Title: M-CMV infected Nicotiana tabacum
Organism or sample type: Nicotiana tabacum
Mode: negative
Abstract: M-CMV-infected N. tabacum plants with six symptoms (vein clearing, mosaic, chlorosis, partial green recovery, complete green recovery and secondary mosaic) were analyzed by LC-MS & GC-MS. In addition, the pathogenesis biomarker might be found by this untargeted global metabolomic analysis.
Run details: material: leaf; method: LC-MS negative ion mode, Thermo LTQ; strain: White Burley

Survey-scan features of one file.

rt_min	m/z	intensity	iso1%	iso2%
5.79	945.6	1.7e3	-	-
5.79	315.1	1.5e3	-	-
5.79	960.6	1.4e3	-	-
5.79	174.1	1.3e3	-	-
5.79	434.6	1.3e3	-	-
5.79	839.8	1.3e3	85	-
5.79	474.6	1.3e3	-	-
5.79	859.3	1.3e3	-	-
5.79	235.3	1.2e3	-	-
5.79	524.6	9.0e2	-	-
5.80	406.6	4.1e3	-	-
5.80	733.7	3.2e3	59	-
5.80	394.3	3.2e3	-	-
5.80	280.6	3.1e3	-	-
5.80	355.3	2.6e3	-	-
5.80	537.5	2.5e3	-	-
5.80	905.0	2.3e3	-	-
5.80	820.6	2.3e3	-	-
5.80	665.2	2.2e3	-	-
5.80	420.6	2.2e3	-	-
5.80	180.1	2.1e3	-	-
5.80	806.6	1.8e3	-	-
5.80	852.7	1.6e3	-	-
5.80	901.5	1.6e3	-	-
5.80	640.8	1.5e3	-	-
5.80	175.1	1.5e3	-	-
5.80	349.6	1.4e3	-	-
5.80	340.5	1.2e3	-	-
5.80	624.9	1.2e3	-	-
5.80	377.3	1.1e3	-	-
5.80	323.4	1.0e3	-	-
5.80	491.1	7.7e2	-	-
5.81	714.7	3.4e3	49	-
5.81	134.2	3.2e3	-	-
5.81	100.1	2.0e3	-	-
5.81	973.4	2.0e3	-	-
5.81	801.7	1.7e3	-	-
5.81	982.8	1.7e3	-	-
5.81	861.3	1.7e3	76	-
5.81	270.4	1.7e3	-	-
